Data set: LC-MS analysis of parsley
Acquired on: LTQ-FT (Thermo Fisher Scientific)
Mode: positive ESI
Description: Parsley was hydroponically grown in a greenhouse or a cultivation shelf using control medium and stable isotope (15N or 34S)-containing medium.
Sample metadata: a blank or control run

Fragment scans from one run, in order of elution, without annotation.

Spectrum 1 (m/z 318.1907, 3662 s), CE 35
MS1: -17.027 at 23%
301.1082 100
300.3021 77
283.0578 29
282.0705 5
277.0382 5
274.1819 6
272.1118 7
262.2139 5
261.3134 4
260.2311 4
258.0695 6
241.0844 8
209.1962 5
205.2635 4
187.1028 7
185.0565 8
182.9071 8
169.1944 5
156.9166 12
154.9786 8
120.9480 6
100.9731 7

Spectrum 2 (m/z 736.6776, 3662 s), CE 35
708.4213 31
700.4076 22
695.1585 26
691.9556 17
690.6153 43
690.0099 30
675.9775 26
675.0242 28
637.6296 55
629.3895 28
619.9780 18
606.0795 57
598.2063 39
520.0632 100
509.4026 64
488.3970 23
417.2503 28
379.8443 31
378.0606 31

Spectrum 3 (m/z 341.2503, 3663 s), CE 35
323.2550 100
305.2962 5
294.8699 2
287.2030 1
283.1287 3
281.1881 3
267.2870 2
265.0439 1
247.2240 2
243.0522 1
231.0347 2
211.1868 1
209.0670 2
197.0887 2
183.2236 2
160.9479 2
148.9288 1
146.8693 2
135.0698 4
123.0969 2
120.9314 3
108.9745 2

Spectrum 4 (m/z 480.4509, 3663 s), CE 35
463.2580 15
462.4077 100
461.4785 10
444.8404 27
438.4878 19
434.3142 13
426.7214 20
422.3007 44
421.1696 14
417.1974 11
400.8655 12
393.4516 15
392.2675 15
381.1470 13
337.2287 24
335.3326 16
310.1210 11
309.1847 11
278.1768 17
253.0632 10
181.1343 13
179.1776 11

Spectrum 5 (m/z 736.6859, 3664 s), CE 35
717.5562 18
701.0565 49
678.4381 30
676.6645 74
649.0558 20
638.1025 23
608.1725 80
575.5903 75
504.7180 30
498.6759 53
400.7039 69
376.9856 40
341.0718 100
289.3356 33

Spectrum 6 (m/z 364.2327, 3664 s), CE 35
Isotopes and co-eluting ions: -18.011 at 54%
355.3227 5
347.0772 50
346.1871 100
328.8110 5
328.1277 5
322.9953 11
319.0927 9
306.1031 4
305.1562 7
304.1711 4
276.1605 6
274.9214 4
274.1383 5
233.2714 7
220.1057 4
208.9887 5
182.0464 7
173.0012 5
169.1281 4
161.1886 7
156.9518 5
125.0056 4

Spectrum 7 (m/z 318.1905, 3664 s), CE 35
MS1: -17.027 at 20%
301.1450 100
300.3189 68
286.7186 6
282.9308 19
276.7930 14
272.1247 9
269.0400 5
259.0884 9
258.0490 5
254.9489 10
243.2532 5
240.9908 8
226.8037 6
208.1759 10
171.9797 7
168.9644 5
156.9141 16
155.1004 6
153.0518 6
123.1055 5
108.9365 6
97.1350 6

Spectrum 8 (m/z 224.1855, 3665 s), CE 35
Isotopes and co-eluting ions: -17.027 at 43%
210.0184 3
208.0729 35
207.0738 98
206.0588 9
193.0251 2
182.7981 100
179.9168 1
177.9782 3
167.1349 1
165.0599 2
154.1975 1

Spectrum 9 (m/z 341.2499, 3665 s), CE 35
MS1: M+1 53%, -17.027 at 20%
325.1533 2
323.1951 100
305.2181 6
299.1481 2
295.0963 4
283.0546 2
281.2681 3
267.2130 3
259.2714 2
253.1503 2
211.0834 2
209.0429 4
193.0935 1
183.1037 1
175.1575 1
161.0466 1
149.0818 2
147.0234 1
135.0540 3
123.0092 3
121.1024 2
109.0667 1

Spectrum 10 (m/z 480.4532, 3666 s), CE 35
463.3777 18
462.4656 100
452.3112 14
450.7915 25
445.1382 16
444.3926 50
438.8325 46
434.2708 18
423.4137 25
422.4464 29
420.9167 49
381.2178 44
366.9428 31
365.2501 31
362.2731 21
353.1472 25
295.1254 17
287.1803 29
266.9248 15
241.0617 33
239.1756 18
211.1053 16

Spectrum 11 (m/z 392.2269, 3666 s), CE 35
383.8436 8
375.3208 12
374.4102 30
357.2526 8
343.2652 9
334.3714 5
329.1931 13
319.0277 7
304.0593 4
290.2142 6
280.0628 36
278.9674 31
261.8452 6
260.2672 7
251.2212 4
236.2440 5
167.8983 5
166.9401 26
155.1437 5
150.0322 57
148.9618 100
123.0774 4

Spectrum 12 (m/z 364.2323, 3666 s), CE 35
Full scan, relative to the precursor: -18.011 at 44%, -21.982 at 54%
346.1835 100
328.1483 18
322.1852 7
319.2981 14
315.0651 13
306.3311 9
304.1785 15
292.2081 8
288.1637 12
284.7400 7
278.3182 10
271.0940 8
259.9872 8
239.2050 11
196.1706 19
180.1171 8
175.0839 20
169.0477 11
152.1359 8
143.0967 27
141.0332 11
115.0781 18

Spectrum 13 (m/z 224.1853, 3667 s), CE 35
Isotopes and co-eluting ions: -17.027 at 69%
209.8864 3
208.0577 28
207.1701 100
200.8454 5
182.8737 97
179.9361 2
177.9812 3
153.0086 1
120.9633 1

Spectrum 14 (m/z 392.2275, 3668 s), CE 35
375.1568 15
374.3180 30
373.0839 5
361.0606 10
356.7928 8
342.1393 6
340.9048 4
325.0823 4
304.2928 4
289.0906 5
279.9709 35
278.9887 22
261.2991 5
205.1769 4
181.1765 4
168.0165 18
166.9451 10
149.9541 33
148.9384 100
127.9435 6
123.0672 5
112.8425 5

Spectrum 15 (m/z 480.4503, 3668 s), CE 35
463.2798 62
462.2533 100
460.9496 13
443.9789 19
439.2252 23
437.0388 16
435.2750 17
434.2376 45
422.1056 28
418.8993 16
412.7748 41
400.3521 26
378.6996 12
365.2378 23
353.3691 12
323.1382 50
290.0176 15
280.3109 13
242.2404 28
237.0333 13
229.0671 20
186.0198 20

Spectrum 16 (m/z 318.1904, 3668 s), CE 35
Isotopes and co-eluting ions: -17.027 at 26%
300.9886 100
300.1788 45
283.0980 26
282.0990 5
269.1053 8
268.2197 3
261.2110 6
255.0875 6
224.9312 4
214.9247 6
207.1629 4
185.1595 3
182.9282 3
181.2170 3
168.8781 10
165.0192 3
155.1540 4
125.0349 3
122.9018 5
108.8884 6
99.0419 4
96.9226 5

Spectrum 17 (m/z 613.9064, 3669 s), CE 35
605.2810 39
596.4274 31
581.6523 94
578.3494 46
558.8469 25
553.2537 49
539.4783 62
537.2261 26
525.2191 42
513.4116 25
465.0550 75
455.3683 100
444.1444 31
441.1608 27
439.4393 50
383.3594 63
381.1163 58
365.2894 29
362.9794 31
359.1932 43
308.2562 48
236.1883 36

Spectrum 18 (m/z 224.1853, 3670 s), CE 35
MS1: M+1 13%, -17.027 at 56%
210.1631 2
208.0193 25
207.1280 100
206.1361 6
200.8124 3
182.9372 98
179.2186 1
178.0397 5
164.8686 1
98.0364 1

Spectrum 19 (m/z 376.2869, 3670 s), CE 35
359.2581 100
358.3142 89
344.3743 10
340.9670 84
335.2177 13
332.2303 7
330.1936 11
327.1246 22
313.0479 19
309.2246 17
305.3124 12
293.0046 11
285.0496 8
269.0703 10
183.1550 9
170.8152 14
169.0787 16
167.9762 9
155.0710 7
137.0987 8
136.0999 8
123.0710 8

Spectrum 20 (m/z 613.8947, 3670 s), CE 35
597.7881 33
595.2537 46
592.9625 36
583.4214 100
497.5081 29
495.7482 44
485.3374 48
481.1102 52
476.1272 46
469.3611 47
441.4353 27
439.5294 55
427.2173 54
421.0334 39
411.3763 37
406.6810 41
397.2859 49
359.0662 32
340.9691 40
304.1033 39
291.1841 57
195.0098 48

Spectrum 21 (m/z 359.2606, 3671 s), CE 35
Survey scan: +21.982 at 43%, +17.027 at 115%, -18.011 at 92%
342.0575 3
341.2640 100
327.0812 4
323.1240 30
317.8538 2
305.1821 6
301.0097 5
295.1981 6
285.1752 7
271.2097 5
256.2515 3
253.0159 2
247.1494 3
241.1786 3
231.1816 2
227.1750 2
225.0044 3
217.1962 5
215.0468 2
211.1018 3
196.8699 3
179.0304 4

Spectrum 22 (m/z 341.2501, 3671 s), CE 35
331.8195 2
324.9270 1
323.1827 100
313.1359 1
305.1337 4
300.1751 1
283.2391 2
267.0255 2
253.1380 2
241.2580 2
217.2600 2
209.1500 2
197.0183 2
181.1323 3
160.8367 1
149.1266 1
146.9782 1
143.1699 1
137.1048 2
135.1079 4
123.0355 2
121.0454 2

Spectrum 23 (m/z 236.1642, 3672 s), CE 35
221.0995 4
165.9883 100
151.0709 7

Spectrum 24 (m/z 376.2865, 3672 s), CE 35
367.2402 30
359.3919 100
349.2593 31
345.2875 19
341.2822 18
334.8190 77
331.6730 20
330.1262 18
327.0699 27
317.7880 17
312.7023 19
308.2365 16
299.3089 22
284.8532 24
267.2758 25
255.2637 28
226.9253 18
223.0309 18
207.8351 40
198.9369 16
139.0162 16
123.0004 38

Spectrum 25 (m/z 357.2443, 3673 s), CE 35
341.0618 2
339.2203 100
327.2778 3
321.1879 10
315.8831 2
269.2004 1
267.1719 1
265.1692 2
245.2274 2
225.0026 2
189.2355 1

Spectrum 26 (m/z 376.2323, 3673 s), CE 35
359.0156 85
358.1896 100
340.7446 60
334.9035 22
330.2228 17
327.2483 16
312.9759 4
289.1988 5
281.2903 11
269.0833 7
251.1407 4
243.2564 9
229.1193 6
213.1859 4
202.9600 5
197.1516 13
192.9357 6
169.0438 7
162.9816 4
158.9715 4
140.9511 5
123.0430 8

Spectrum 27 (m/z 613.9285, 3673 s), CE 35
596.9402 92
595.4995 100
576.9944 41
555.4817 21
554.1597 18
553.1427 26
539.1373 21
526.2505 26
513.3998 16
481.4316 29
463.2990 13
451.4929 33
440.9878 16
438.0309 14
435.4454 32
373.2980 18
367.0573 25
365.2937 28
351.3089 15
323.1331 18
296.2929 16
283.1166 16

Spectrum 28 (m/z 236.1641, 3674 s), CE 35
221.0646 3
180.1802 1
165.9641 100
151.0327 7

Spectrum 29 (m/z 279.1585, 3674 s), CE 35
263.1465 21
261.0810 38
252.9508 4
243.2927 16
238.0463 4
236.2866 5
234.9047 20
223.1100 6
221.0979 34
219.0348 9
214.9188 4
208.9314 6
207.0582 9
204.8193 100
200.9675 11
192.9729 12
190.9576 7
173.0939 8
167.1384 6
149.0259 33
133.0579 4
123.0113 7

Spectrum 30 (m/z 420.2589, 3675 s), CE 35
403.2069 24
402.3171 100
392.6837 6
385.4284 10
384.7914 20
379.1189 6
376.1083 7
375.3088 6
370.1607 9
367.1622 10
363.1781 17
357.3115 23
353.3891 12
339.2867 11
279.0464 11
267.1558 13
212.8052 6
210.1759 8
180.9137 6
168.1358 6
149.0879 6
125.1271 7

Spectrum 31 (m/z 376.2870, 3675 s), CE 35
367.0374 9
359.2642 27
358.2726 100
347.9407 24
341.1138 48
340.1887 33
330.8148 35
327.4042 17
318.3014 16
313.1327 9
309.1611 17
302.3300 10
292.0734 7
284.9373 20
283.0864 8
261.0559 9
227.1065 7
183.1590 7
173.1391 8
153.0932 11
140.9008 10
136.9815 10

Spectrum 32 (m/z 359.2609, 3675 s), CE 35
350.3111 1
343.1472 3
342.2874 6
341.2775 100
323.2758 9
315.3726 2
312.8807 2
299.2283 1
292.2769 3
285.0420 4
283.3481 3
271.0463 3
265.1543 1
255.0744 3
250.9872 5
231.0579 1
215.1844 1
205.2002 2
199.0380 2
197.0385 3
186.9283 1
146.8949 1

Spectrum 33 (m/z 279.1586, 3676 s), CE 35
270.2029 5
263.0985 12
261.1939 29
253.0091 5
250.9838 5
243.2894 8
238.0347 3
235.0623 15
233.0229 3
223.0963 3
221.2379 17
218.9956 6
209.0781 2
207.1563 4
204.8442 100
193.0239 12
180.0955 3
177.1524 3
173.0011 3
167.0644 4
148.9651 26
94.9499 4

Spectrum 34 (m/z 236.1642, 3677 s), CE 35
221.2520 3
180.0820 2
166.0036 100
150.9803 8

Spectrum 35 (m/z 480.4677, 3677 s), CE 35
463.1784 40
462.1941 100
438.8642 9
433.3232 13
423.4132 14
422.3373 8
421.4648 18
392.9351 8
379.2146 9
374.2230 12
344.2449 10
336.2557 8
309.2438 12
308.1855 13
304.0107 10
293.1283 8
292.2277 13
281.1760 16
279.2955 9
242.8438 19
193.0729 14
154.8423 14

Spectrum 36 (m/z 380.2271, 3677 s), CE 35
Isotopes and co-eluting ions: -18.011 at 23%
363.4185 9
362.2559 100
350.2248 4
344.8165 11
339.2084 6
324.0786 3
321.2724 5
318.2297 6
296.0317 5
293.9827 6
292.2137 6
266.2929 3
250.1863 3
235.1533 10
210.0927 4
169.0637 3
164.9783 4
163.1339 5
142.1520 3
126.9443 3
124.0701 3
111.1310 3

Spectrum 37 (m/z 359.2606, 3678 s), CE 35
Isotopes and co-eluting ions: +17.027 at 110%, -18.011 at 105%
341.0910 100
331.8313 3
323.8998 3
323.0930 23
315.6585 3
314.1344 3
313.3049 19
309.2900 4
305.2454 4
301.9349 4
301.0984 15
299.2548 6
293.2583 3
285.1494 3
274.0789 4
271.3257 3
267.1487 3
256.2295 14
255.1258 7
243.0289 9
222.2377 4
147.0011 4

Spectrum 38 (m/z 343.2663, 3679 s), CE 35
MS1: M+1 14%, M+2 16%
325.2138 100
307.2811 5
297.2897 1
255.1611 2
211.2433 1
197.0762 1

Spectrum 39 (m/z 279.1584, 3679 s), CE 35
263.1502 8
261.1972 23
257.8887 6
243.1579 9
237.2166 4
234.9470 29
223.2328 2
221.0421 19
219.8095 3
218.9791 4
209.0857 2
204.8289 100
201.0913 3
197.0922 3
193.0098 15
179.1261 2
158.9422 4
148.9899 27
147.0407 3
134.1140 2
122.0401 2
106.9280 2

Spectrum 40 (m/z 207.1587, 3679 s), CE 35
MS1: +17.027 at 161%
191.0077 4
189.0333 11
179.0247 2
166.1288 2
165.1050 2
163.1357 2
161.0471 2
150.9918 100
147.0784 2
145.0797 32
136.9872 1
135.0871 1
133.0749 48
123.0558 1
118.9544 2
107.0650 4
100.8719 3
89.0027 21

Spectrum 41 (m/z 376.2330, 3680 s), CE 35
366.8381 6
359.1819 64
358.2518 100
353.0451 26
347.1658 6
340.9970 24
330.8651 6
330.0247 16
327.1100 14
313.3160 22
300.8019 6
299.1842 5
298.2698 8
295.1258 8
247.9634 10
231.1169 8
210.9967 7
189.7938 6
183.0850 8
180.8640 6
170.9674 6
122.9630 10

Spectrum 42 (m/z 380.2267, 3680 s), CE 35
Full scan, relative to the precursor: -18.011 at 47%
371.4430 5
363.3510 9
362.4424 100
344.3995 15
339.2010 8
330.9675 3
322.2112 4
321.2359 4
318.3446 7
308.2538 4
306.1957 7
296.9896 11
295.3020 4
249.9880 8
233.0540 7
225.0904 8
222.9284 4
208.8521 7
195.0221 6
147.0444 3
139.0673 7
127.0270 3

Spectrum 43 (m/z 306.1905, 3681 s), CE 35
289.0053 100
288.0370 65
278.3309 17
269.7297 47
265.0696 34
261.9787 8
259.9896 18
257.0023 8
250.1731 10
246.1777 7
244.1993 8
242.7654 6
228.8463 8
181.0275 9
169.1105 19
164.8804 11
147.0099 16
137.8499 5
112.9248 74
111.0450 18
100.9364 10
96.9924 9

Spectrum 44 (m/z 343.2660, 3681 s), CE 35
326.1251 1
325.2603 100
307.3440 6
297.2730 1
269.0611 1
255.1392 2
249.0663 1
243.2019 1
213.0190 1
183.0589 1
109.0536 1

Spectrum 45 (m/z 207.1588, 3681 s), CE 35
197.9373 1
192.1562 1
191.0229 4
189.1839 11
186.1770 2
179.1817 2
165.9592 2
165.1947 2
162.8930 2
161.1201 2
151.0399 100
148.9643 2
145.0320 39
137.1041 2
132.9695 57
106.9667 1
100.9922 2
89.0469 22

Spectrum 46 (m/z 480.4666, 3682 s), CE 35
471.4009 13
462.9681 61
462.1532 100
453.0877 19
444.8908 86
435.8206 19
431.1452 34
427.2479 24
423.3268 60
422.2271 37
421.3363 25
419.2379 32
411.3224 14
402.1303 29
324.9752 19
294.9051 14
263.2033 15
251.0853 15
228.9467 16
217.0997 13
195.9797 25
171.1107 13

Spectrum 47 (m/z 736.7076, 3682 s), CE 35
725.2151 32
719.2445 14
718.3445 43
717.2249 59
701.3886 64
690.9214 23
682.2975 100
677.6323 20
646.9661 32
641.1614 50
638.6096 79
618.4343 27
542.5690 18
433.3695 18
265.1566 14

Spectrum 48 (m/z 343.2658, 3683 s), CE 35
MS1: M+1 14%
325.2331 100
311.1922 1
307.2357 5
297.2967 2
255.3113 2
247.1150 2
173.0513 2

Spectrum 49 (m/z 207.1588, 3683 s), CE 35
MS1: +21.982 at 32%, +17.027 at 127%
197.9267 2
191.9503 2
190.9519 5
189.1818 15
179.0830 3
165.8347 2
165.0993 2
163.0461 1
161.0693 1
150.9866 100
148.9398 2
147.1261 2
145.0837 42
135.0526 1
133.0663 60
119.0453 1
106.9486 2
101.0406 3
88.9029 31

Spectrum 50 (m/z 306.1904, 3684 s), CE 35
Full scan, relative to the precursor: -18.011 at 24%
288.8605 100
288.0121 90
275.2877 8
270.8603 19
270.2241 37
265.0595 44
263.9858 7
260.9283 6
260.1475 27
248.0552 9
247.2341 9
243.1136 13
192.2346 10
177.1901 7
144.9801 6
138.0851 6
125.0550 11
113.0049 52
111.0932 22
100.9099 26
96.9489 10
92.9871 8

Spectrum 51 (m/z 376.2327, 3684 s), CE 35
359.1652 100
358.2429 27
344.8498 8
341.1330 34
340.1479 14
334.8674 15
327.2617 22
323.0521 8
313.8095 10
306.7117 9
304.3685 8
303.7548 13
301.1107 21
271.9622 15
258.1414 8
235.0089 16
230.9912 10
216.9094 10
211.0815 17
187.1935 11
164.8028 8
147.8595 9

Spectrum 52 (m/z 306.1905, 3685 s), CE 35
289.1133 100
288.1612 68
285.1087 9
282.8245 5
278.1505 8
274.7941 10
271.2164 4
266.1357 4
265.0034 72
263.8656 3
260.9267 8
243.1446 4
232.1678 7
230.9577 3
171.0901 10
160.9257 7
157.0179 6
127.0900 7
112.9875 77
110.8545 9
96.9952 17
95.0395 4

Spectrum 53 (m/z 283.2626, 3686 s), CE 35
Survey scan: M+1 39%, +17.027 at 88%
268.2302 7
265.2155 100
247.2867 55
241.9288 6
241.1880 10
237.0421 7
224.9583 8
223.0714 13
213.0696 7
209.0210 9
181.0027 7
177.0643 11
162.9276 12
151.0908 9
149.0853 20
135.1101 12
123.0453 18
121.1369 13
108.9589 21
97.0207 11
94.9871 26
80.9724 7

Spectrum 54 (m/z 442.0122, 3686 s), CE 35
424.3974 28
423.2941 63
419.0898 36
414.0885 13
411.4379 18
407.1316 11
405.6705 10
401.4896 100
398.8831 11
386.3282 10
383.2701 11
382.3521 16
381.3075 45
368.1164 20
367.3941 32
309.2956 25
307.2284 14
294.7563 16
283.0517 12
253.3076 15
195.1754 14
142.1567 9

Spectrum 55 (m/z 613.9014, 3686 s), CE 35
596.3974 80
595.3692 67
578.6408 21
577.9521 50
555.1381 55
553.4376 100
544.1436 22
539.5663 27
495.4036 35
489.4479 54
441.3849 55
435.1783 21
427.0526 37
425.3243 23
368.9812 31
323.9738 24
281.1489 36
261.9034 24
241.1440 47
237.2913 21
235.0526 25
211.0924 24

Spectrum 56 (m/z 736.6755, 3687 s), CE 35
722.9138 75
718.3206 92
704.9460 92
701.2473 100
699.2159 25
689.9915 18
679.4857 41
662.2463 31
661.2684 31
653.1780 85
632.2987 30
624.4056 29
621.7056 18
529.6525 37
456.3679 23
220.9968 49

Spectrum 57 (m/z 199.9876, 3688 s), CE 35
183.0690 2
182.0541 2
176.8815 2
158.8430 100
110.9288 1

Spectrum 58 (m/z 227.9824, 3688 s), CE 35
211.1617 5
210.0243 7
209.0964 6
207.1419 2
193.1771 5
191.1636 3
186.8853 100
175.1187 3
170.0449 1
169.0023 5
121.1639 2

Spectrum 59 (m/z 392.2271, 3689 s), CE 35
375.0739 12
374.1929 15
360.2593 4
357.0749 4
351.0336 3
349.0823 5
343.0926 6
340.6627 5
334.2106 3
314.8759 6
302.1212 4
292.2370 4
290.0986 5
280.0459 21
279.2292 14
260.7391 7
168.9121 7
168.0797 10
167.0321 19
150.0533 48
148.9532 100
139.1766 3

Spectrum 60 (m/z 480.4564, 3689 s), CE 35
478.9224 21
463.2360 68
462.2789 100
461.1336 24
438.7611 14
437.7010 15
426.4965 15
423.4251 62
416.4439 16
383.0407 16
381.1264 13
349.3466 35
347.9528 14
343.0710 12
336.2700 23
309.3846 19
308.6816 13
285.2321 15
269.8908 25
228.1495 15
209.1753 30
182.9815 13

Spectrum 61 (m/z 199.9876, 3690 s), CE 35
182.1197 2
181.1197 1
158.9530 100

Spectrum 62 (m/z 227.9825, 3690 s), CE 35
211.2380 5
210.1281 9
209.0511 6
207.2106 3
193.1478 6
191.1207 2
186.8678 100
181.2254 2
175.0854 3

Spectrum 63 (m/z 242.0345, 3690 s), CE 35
232.7828 8
225.2468 27
224.2269 65
223.1260 31
221.2513 8
217.7649 5
214.2545 9
207.1319 5
205.2074 26
200.8383 100
199.2552 11
196.0968 12
183.9514 9
169.9592 5
167.1497 6
163.1940 7
157.1565 7
135.1599 5
123.1081 10
113.0998 5
94.9782 5
80.9044 7
